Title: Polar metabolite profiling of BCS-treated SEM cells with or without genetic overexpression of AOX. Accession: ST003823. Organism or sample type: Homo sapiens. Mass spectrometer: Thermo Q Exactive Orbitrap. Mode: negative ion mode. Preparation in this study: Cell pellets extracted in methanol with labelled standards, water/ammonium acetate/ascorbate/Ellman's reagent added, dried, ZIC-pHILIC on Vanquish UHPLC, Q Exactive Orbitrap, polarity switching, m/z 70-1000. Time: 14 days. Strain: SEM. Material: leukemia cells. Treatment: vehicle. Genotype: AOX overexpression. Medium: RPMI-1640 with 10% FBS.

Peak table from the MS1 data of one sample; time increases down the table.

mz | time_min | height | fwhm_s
303.083 | 11.42 | 1.0e6 | 9
154.975 | 11.42 | 4.3e5 | 11
335.006 | 11.42 | 1.8e5 | 9
362.997 | 11.42 | 1.6e5 | 10
134.046 | 11.42 | 1.1e5 | 12
134.988 | 11.42 | 6.2e4 | 12
129.019 | 11.44 | 1.1e6 | 15
184.986 | 11.44 | 1.5e5 | 14
197.999 | 11.44 | 9.8e4 | 29
288.976 | 11.44 | 8.6e4 | 8
143.035 | 11.44 | 7.5e4 | 43
153.990 | 11.44 | 7.3e4 | 12
286.076 | 11.44 | 7.1e4 | 8
533.087 | 11.44 | 6.7e4 | 8
365.035 | 11.44 | 6.3e4 | 18
175.017 | 11.44 | 5.9e4 | 8
408.059 | 11.46 | 1.5e5 | 38
546.987 | 11.46 | 8.9e4 | 16
580.957 | 11.46 | 6.2e4 | 16
118.998 | 11.47 | 9.8e5 | 11
149.009 | 11.47 | 2.6e5 | 14
239.003 | 11.47 | 1.2e5 | 23
183.103 | 11.47 | 8.3e4 | 74
153.092 | 11.47 | 6.1e4 | 12
108.004 | 11.49 | 2.4e5 | 26
402.011 | 11.49 | 1.5e5 | 12
197.913 | 11.49 | 1.3e5 | 20
245.030 | 11.49 | 7.1e4 | 12
235.046 | 11.49 | 6.3e4 | 13
190.036 | 11.49 | 6.1e4 | 11
335.043 | 11.52 | 1.8e5 | 14
385.062 | 11.52 | 8.7e4 | 20
143.108 | 11.54 | 9.4e5 | 9
426.069 | 11.54 | 5.3e5 | 20
123.999 | 11.57 | 1.3e6 | 18
108.004 | 11.57 | 2.9e5 | 17
425.073 | 11.57 | 1.5e5 | 15
381.981 | 11.57 | 1.5e5 | 12
284.041 | 11.57 | 1.2e5 | 14
168.981 | 11.57 | 1.1e5 | 9
118.041 | 11.57 | 9.5e4 | 164
100.985 | 11.57 | 8.1e4 | 46
197.977 | 11.60 | 3.3e5 | 28
367.052 | 11.60 | 2.8e5 | 21
133.014 | 11.60 | 2.3e5 | 51
172.958 | 11.60 | 1.4e5 | 35
277.056 | 11.60 | 7.7e4 | 15
116.080 | 11.60 | 6.5e4 | 37
197.913 | 11.62 | 1.2e5 | 8
219.968 | 11.62 | 1.1e5 | 23
131.071 | 11.62 | 8.5e4 | 75
170.009 | 11.62 | 7.7e4 | 69
197.970 | 11.62 | 6.3e4 | 17
744.086 | 11.65 | 9.5e4 | 9
517.996 | 11.65 | 7.6e4 | 28
126.020 | 11.65 | 7.3e4 | 23
213.186 | 11.67 | 1.1e5 | 140
643.119 | 11.67 | 1.0e5 | 12
468.959 | 11.67 | 7.7e4 | 6
279.036 | 11.69 | 6.6e4 | 12
143.108 | 11.70 | 8.6e5 | 8
112.988 | 11.70 | 2.8e5 | 15
93.001 | 11.70 | 7.9e4 | 60
235.027 | 11.70 | 6.5e4 | 14
393.048 | 11.72 | 2.5e5 | 9
389.985 | 11.72 | 1.8e5 | 12
313.004 | 11.72 | 1.4e6 | 14
390.981 | 11.72 | 7.1e5 | 12
75.009 | 11.72 | 6.1e5 | 52
267.036 | 11.72 | 3.7e5 | 13
427.053 | 11.72 | 3.6e5 | 5
312.008 | 11.72 | 3.3e5 | 14
100.988 | 11.72 | 1.8e5 | 15
409.099 | 11.72 | 1.5e5 | 13
185.987 | 11.72 | 1.5e5 | 21
205.035 | 11.72 | 9.7e4 | 9
175.032 | 11.72 | 9.0e4 | 32
441.050 | 11.75 | 1.6e5 | 8
340.982 | 11.75 | 6.8e4 | 9
345.058 | 11.75 | 6.0e4 | 14
96.009 | 11.75 | 6.0e4 | 41
432.985 | 11.77 | 8.3e4 | 10
277.018 | 11.77 | 1.2e5 | 11
617.956 | 11.77 | 9.4e4 | 12
198.064 | 11.77 | 7.3e4 | 6
88.966 | 11.77 | 6.8e4 | 6
410.990 | 11.77 | 6.4e4 | 9
322.971 | 11.79 | 6.3e4 | 11
210.972 | 11.80 | 9.4e5 | 14
307.011 | 11.80 | 5.5e5 | 8
287.953 | 11.80 | 3.4e5 | 11
298.917 | 11.80 | 3.4e5 | 8
321.008 | 11.80 | 2.7e5 | 11
209.976 | 11.80 | 2.3e5 | 14
306.015 | 11.80 | 1.4e5 | 8
128.968 | 11.80 | 1.3e5 | 12
132.995 | 11.80 | 1.1e5 | 11
376.894 | 11.80 | 6.7e4 | 5
259.007 | 11.80 | 6.6e4 | 9
211.972 | 11.80 | 6.6e4 | 11
